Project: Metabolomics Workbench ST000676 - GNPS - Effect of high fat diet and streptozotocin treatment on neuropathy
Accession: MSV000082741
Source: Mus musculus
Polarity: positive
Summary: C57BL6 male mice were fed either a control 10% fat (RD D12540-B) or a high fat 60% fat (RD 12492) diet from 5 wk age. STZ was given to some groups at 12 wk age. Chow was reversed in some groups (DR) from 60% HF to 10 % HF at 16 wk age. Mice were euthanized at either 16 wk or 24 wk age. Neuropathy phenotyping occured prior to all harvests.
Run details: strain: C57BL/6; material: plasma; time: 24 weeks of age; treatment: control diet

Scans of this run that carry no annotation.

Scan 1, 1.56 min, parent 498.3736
86.0975 : 5
104.1073 : 23
105.1106 : 10
106.1114 : 3
124.9987 : 7
184.0728 : 100
185.0759 : 50
186.0769 : 38
313.2751 : 2
314.2767 : 3
315.2804 : 6
421.2618 : 3
478.3275 : 4
480.3359 : 71
496.7608 : 5

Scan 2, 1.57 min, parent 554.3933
104.1075 : 3
184.0728 : 14
478.3294 : 9
496.3397 : 100
554.3936 : 14

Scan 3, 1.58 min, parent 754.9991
104.1067 : 3
184.0717 : 6
459.2495 : 15
478.3337 : 4
496.3384 : 68
518.3208 : 100
519.3234 : 3
599.4402 : 2
754.9942 : 16

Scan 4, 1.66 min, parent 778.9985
104.1071 : 3
459.2479 : 17
485.2633 : 7
518.3216 : 100
544.3394 : 42
778.9965 : 36

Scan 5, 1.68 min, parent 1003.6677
478.3316 : 1
496.3386 : 11
497.3431 : 6
510.3510 : 1
518.3218 : 7
519.3240 : 3
522.3498 : 1
991.6685 : 27
992.6776 : 42
993.6818 : 25
1003.6613 : 100

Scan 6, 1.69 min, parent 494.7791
88.1121 : 34
124.9982 : 11
184.0712 : 100
229.0034 : 24
379.1037 : 31
432.1770 : 55
464.2742 : 17
473.2741 : 34
477.2017 : 46
478.3355 : 12

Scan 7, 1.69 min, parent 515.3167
86.0963 : 1
104.1065 : 7
162.9462 : 1
184.0713 : 1
240.0965 : 1
295.1934 : 1
313.2726 : 2
316.9443 : 1
329.2054 : 1
419.1865 : 1
431.1859 : 3
475.2253 : 1
476.7690 : 1
478.2648 : 3
478.3277 : 12
485.7791 : 5
513.6753 : 1
515.3138 : 100

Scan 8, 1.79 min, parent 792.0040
104.1063 : 3
133.0864 : 4
177.1110 : 4
459.2493 : 7
485.2672 : 20
518.3218 : 45
544.3372 : 100
545.3480 : 5
591.3605 : 10
592.3644 : 21
774.5644 : 5
789.0649 : 3
791.9998 : 37

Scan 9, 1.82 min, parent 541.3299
86.0980 : 1
104.1072 : 6
162.9453 : 1
184.0744 : 2
219.1727 : 1
240.1018 : 1
316.9487 : 1
321.2103 : 2
339.2927 : 3
445.2145 : 1
445.2696 : 1
457.2028 : 4
501.2354 : 1
504.2736 : 2
504.3453 : 10
511.7919 : 4
539.6070 : 1
541.3305 : 100

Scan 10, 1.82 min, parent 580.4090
104.1078 : 3
184.0733 : 11
504.3458 : 9
522.3564 : 100
580.4092 : 14

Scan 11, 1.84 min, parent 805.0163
485.2653 : 20
544.3393 : 100
545.3405 : 3
805.0106 : 35

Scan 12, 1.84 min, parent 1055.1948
522.3558 : 12
523.3608 : 5
544.3370 : 8
545.3438 : 3
1043.7073 : 45
1044.7120 : 44
1045.7219 : 2
1051.7936 : 1
1055.1958 : 100

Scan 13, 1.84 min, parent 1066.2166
104.1070 : 3
485.2647 : 24
486.2665 : 6
544.3386 : 100
545.3412 : 46

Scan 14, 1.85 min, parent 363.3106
88.1115 : 3
89.0594 : 8
133.0893 : 12
149.0250 : 16
165.0787 : 4
195.1199 : 84
251.0447 : 34
281.1795 : 100
296.2256 : 15
299.1865 : 38
303.2165 : 22
303.2256 : 9
322.2013 : 3
328.2029 : 9
328.2553 : 17
328.2732 : 6
345.1645 : 3
346.2616 : 19

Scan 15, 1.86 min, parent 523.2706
86.0976 : 6
104.1075 : 31
105.1108 : 11
125.0000 : 9
166.0625 : 3
184.0733 : 100
185.0764 : 45
258.1103 : 5
259.1144 : 2
339.2913 : 3
340.2937 : 11
446.2757 : 6
504.3456 : 3
505.3499 : 98
521.6964 : 10

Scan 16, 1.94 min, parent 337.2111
59.0626 : 100
89.0591 : 4
133.0628 : 2
151.0985 : 16
152.0985 : 6
225.0458 : 3
279.0917 : 4
319.1915 : 17
320.2857 : 17
337.2136 : 56

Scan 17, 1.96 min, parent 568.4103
104.1069 : 2
184.0727 : 12
492.3421 : 6
510.3557 : 100
568.4084 : 16

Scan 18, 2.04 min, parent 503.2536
83.0500 : 4
119.0829 : 2
133.0635 : 3
171.1154 : 6
175.0153 : 4
227.0463 : 8
229.0057 : 2
231.0795 : 2
257.0572 : 5
283.1062 : 4
283.1194 : 1
313.1216 : 37
369.1822 : 7
435.1677 : 4
447.1936 : 54
503.2573 : 100

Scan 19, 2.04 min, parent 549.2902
104.1065 : 4
119.0851 : 21
120.0883 : 8
133.0635 : 5
184.0727 : 18
185.0757 : 4
263.1261 : 5
264.1324 : 5
307.1153 : 2
308.1240 : 2
397.2031 : 3
398.2057 : 7
412.1876 : 4
489.2234 : 3
531.2709 : 2
531.3672 : 11
532.2796 : 100

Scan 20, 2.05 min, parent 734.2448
532.3370 : 2
616.1746 : 100
630.3029 : 2
674.2310 : 18
734.2557 : 15

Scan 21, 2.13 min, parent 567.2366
59.0620 : 12
102.1247 : 1
403.2888 : 1
441.1775 : 1
447.2552 : 2
447.2778 : 6
464.2252 : 2
464.2541 : 1
465.2841 : 3
507.2924 : 2
508.2317 : 1
509.3810 : 2
523.1979 : 3
525.2855 : 2
526.2424 : 21
567.2347 : 100

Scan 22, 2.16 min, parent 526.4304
89.0608 : 4
133.0858 : 9
177.1107 : 5
184.0723 : 38
185.0760 : 15
186.0774 : 11
223.0504 : 9
279.1133 : 3
321.0305 : 2
327.2008 : 34
335.1786 : 2
397.0610 : 6
453.1252 : 26
508.3677 : 4
509.1867 : 100
509.4085 : 20

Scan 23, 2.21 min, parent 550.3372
119.0850 : 20
120.0883 : 11
133.0643 : 4
134.0675 : 3
263.1270 : 3
264.1316 : 5
265.1342 : 3
309.1242 : 2
398.2067 : 4
399.2091 : 7
412.1855 : 2
413.1878 : 4
532.2798 : 4
533.2828 : 100

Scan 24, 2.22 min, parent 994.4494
377.0933 : 9
433.1586 : 24
489.2176 : 100
489.2826 : 3
506.2457 : 39
546.3561 : 4
865.2939 : 15
921.3743 : 8
921.4095 : 2
977.4073 : 3
977.4365 : 8
994.4623 : 69

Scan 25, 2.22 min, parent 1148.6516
88.1123 : 6
104.1054 : 2
553.2494 : 5
616.1791 : 4
616.3928 : 4
617.2095 : 5
617.3322 : 6
618.3766 : 100
618.4426 : 2
660.3903 : 2
892.3781 : 3
1088.4977 : 3
1088.6257 : 8
1088.6636 : 6
1148.6400 : 16

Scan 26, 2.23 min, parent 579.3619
301.1411 : 100
301.2125 : 30
579.3660 : 19

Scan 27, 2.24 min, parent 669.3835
59.0630 : 24
133.0646 : 6
137.1041 : 14
138.0950 : 26
139.1216 : 100
181.1693 : 9
219.1775 : 4
412.2279 : 10
413.1942 : 10
413.2300 : 14
540.8221 : 8
546.3431 : 32
553.2837 : 16
609.1721 : 4
609.2644 : 8
609.3358 : 34
609.3829 : 30
609.4282 : 8
609.4386 : 21
609.4961 : 34
616.1454 : 38
616.1771 : 88
616.2008 : 26
649.4128 : 4
651.4232 : 9
652.3210 : 39
652.3511 : 4

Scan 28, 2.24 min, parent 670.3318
96.0786 : 3
99.0892 : 3
139.1237 : 22
140.0682 : 100
140.1206 : 15
182.1666 : 5
182.1799 : 3
295.1954 : 17
301.1502 : 4
301.2080 : 13
354.2328 : 10
487.3418 : 16
546.3414 : 6
553.2306 : 3
553.2553 : 9
553.2837 : 3
610.4714 : 20
611.3361 : 17
617.1642 : 9
617.1917 : 8
617.2158 : 3

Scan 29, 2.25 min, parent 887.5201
399.3084 : 100
546.3516 : 3
846.6227 : 12

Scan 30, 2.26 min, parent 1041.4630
510.3554 : 5
546.3513 : 6
547.3724 : 3
553.2590 : 100
554.2590 : 3
981.5025 : 3
1041.4650 : 82

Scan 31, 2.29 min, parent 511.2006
104.1075 : 1
105.1073 : 1
181.1046 : 1
184.0718 : 10
185.0748 : 2
295.1878 : 1
325.2180 : 4
451.2007 : 1
451.2441 : 2
455.1010 : 1
455.1400 : 27
476.2302 : 1
493.3240 : 1
493.3475 : 4
494.2150 : 1
494.2397 : 1
494.2653 : 1
509.5705 : 1
511.1967 : 100

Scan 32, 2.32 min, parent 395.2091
57.0707 : 3
89.0592 : 12
124.9975 : 7
133.0838 : 11
134.0930 : 3
156.9731 : 4
158.9929 : 7
173.0117 : 6
185.0071 : 3
187.0274 : 3
195.0683 : 5
195.1210 : 58
196.1225 : 18
196.1375 : 6
199.0267 : 5
295.1919 : 67
313.1657 : 30
313.1974 : 4
333.2360 : 4
354.1928 : 9
354.2303 : 31
354.2544 : 6
377.1217 : 5
377.1385 : 5
377.1871 : 5
377.2028 : 4
377.3307 : 10
378.3319 : 100

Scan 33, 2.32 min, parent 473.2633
59.0631 : 13
159.0026 : 1
295.1919 : 1
301.1372 : 1
386.2323 : 1
411.1848 : 1
417.1550 : 3
473.2682 : 100

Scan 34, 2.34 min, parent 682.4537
104.1067 : 11
262.0828 : 4
459.2129 : 3
506.2863 : 6
543.3461 : 14
546.3602 : 5
554.3357 : 95
554.8381 : 2
562.3196 : 12
605.2016 : 8
617.1876 : 2
620.2815 : 3
622.3410 : 100
623.3490 : 3
661.2223 : 3
664.2789 : 4
682.4482 : 20

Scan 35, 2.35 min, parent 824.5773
465.2369 : 14
487.2835 : 12
546.3539 : 72
568.3335 : 6
824.5786 : 100

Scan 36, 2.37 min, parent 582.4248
104.1061 : 3
184.0727 : 11
506.3622 : 9
524.3718 : 100
582.4260 : 14

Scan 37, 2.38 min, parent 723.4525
104.1077 : 17
104.1178 : 2
126.0905 : 6
184.0731 : 21
487.2648 : 46
487.2891 : 8
524.3777 : 22
546.3489 : 100
546.3698 : 55
546.3875 : 18
547.3615 : 6
548.3574 : 8
554.3145 : 3
554.3391 : 36
565.3019 : 11
565.3630 : 9
584.3483 : 12
622.3448 : 25
622.3661 : 16
644.3123 : 9
644.3329 : 5
650.4289 : 3
663.2774 : 40
663.3210 : 3
665.4183 : 12
693.4448 : 10
693.4653 : 3
706.4579 : 3

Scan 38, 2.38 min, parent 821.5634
104.1100 : 5
184.0715 : 4
487.2774 : 31
488.2932 : 7
524.3745 : 9
546.3499 : 92
547.3535 : 50
547.3834 : 4
554.3412 : 36
556.3616 : 5
572.3707 : 19
572.3987 : 5
573.3755 : 14
682.4576 : 6
682.4834 : 2
785.4150 : 6
821.5618 : 100

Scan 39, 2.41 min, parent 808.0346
487.2812 : 17
546.3551 : 100
547.3546 : 3
808.0369 : 31

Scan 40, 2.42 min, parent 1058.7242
524.3702 : 16
546.3547 : 9
1047.7389 : 80
1048.7432 : 6
1058.7241 : 100

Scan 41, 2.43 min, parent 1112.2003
104.1082 : 15
487.2694 : 8
488.2677 : 7
524.3757 : 77
546.3548 : 100
546.3885 : 11
547.3299 : 7
547.3486 : 7
547.3714 : 16
582.4315 : 40
627.4783 : 30
628.4606 : 7
988.6094 : 12
989.6075 : 10
1069.6332 : 4
1069.7085 : 70
1069.7455 : 27
1069.7814 : 9
1070.6674 : 10
1070.7014 : 10
1070.7286 : 23
1071.7021 : 4
1071.7437 : 10
1081.1959 : 15
1081.2512 : 7
1092.6768 : 5
1092.7211 : 4
1108.6533 : 5

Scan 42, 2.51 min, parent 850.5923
465.2362 : 11
487.2786 : 9
546.3539 : 49
568.3356 : 6
850.5941 : 100

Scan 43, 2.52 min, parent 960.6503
458.3560 : 3
487.2830 : 4
546.3541 : 100
547.3649 : 3
900.4957 : 2
960.6550 : 15

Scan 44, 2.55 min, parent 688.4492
171.1006 : 6
184.0728 : 13
227.1273 : 28
245.1381 : 2
397.2230 : 53
415.2331 : 44
483.3687 : 62
653.4617 : 100
671.4755 : 34

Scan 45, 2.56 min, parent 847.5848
184.0719 : 39
209.0787 : 14
210.1157 : 22
397.2901 : 9
478.3329 : 33
479.3359 : 13
526.2905 : 8
553.2183 : 10
567.4338 : 8
569.2239 : 100
569.2512 : 9
572.3598 : 19
637.3327 : 14
659.2665 : 27
659.2992 : 86
660.2717 : 10
660.2982 : 16
725.4002 : 7
743.4613 : 19
787.4291 : 38
787.5554 : 25
789.4507 : 7
811.5270 : 23
816.4962 : 12
829.5173 : 32
829.5414 : 34
829.5723 : 20
830.3248 : 8

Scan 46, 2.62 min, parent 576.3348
119.0851 : 22
133.0629 : 4
184.0713 : 8
205.0856 : 2
235.1559 : 2
263.1262 : 9
279.1631 : 3
280.1628 : 3
307.1131 : 3
397.2018 : 9
411.1815 : 6
531.2708 : 100
558.3915 : 2
576.3347 : 79

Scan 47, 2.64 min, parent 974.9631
581.2438 : 9
637.3074 : 100
638.3100 : 12
639.3105 : 5
640.3159 : 3
654.3315 : 25
655.3372 : 3
659.2886 : 70
660.2971 : 6
966.4486 : 6
974.9633 : 95

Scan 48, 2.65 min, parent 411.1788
59.0603 : 3
133.0644 : 49
133.0859 : 4
195.1145 : 5
196.1295 : 8
197.1283 : 20
198.1267 : 5
243.1069 : 27
306.9166 : 4
309.1956 : 20
310.2135 : 42
310.2334 : 9
370.2274 : 24
393.3503 : 23
394.3400 : 19
394.3580 : 21
411.1816 : 100

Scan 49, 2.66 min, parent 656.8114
337.0249 : 2
393.0859 : 2
525.1806 : 6
526.1857 : 4
527.1882 : 7
581.2429 : 27
582.2476 : 8
583.2500 : 37
584.2525 : 3
637.3079 : 81
638.3076 : 4
639.3134 : 100
640.3144 : 15
648.2955 : 2
654.3342 : 14
656.8110 : 30

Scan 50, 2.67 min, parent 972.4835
581.2440 : 13
637.3066 : 100
638.3096 : 11
654.3340 : 46
655.3342 : 3
972.4858 : 34

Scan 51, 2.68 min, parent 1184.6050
119.0849 : 2
397.2019 : 5
411.1806 : 3
531.2758 : 100
548.3025 : 15
637.3062 : 7
654.3318 : 3
1184.6060 : 46
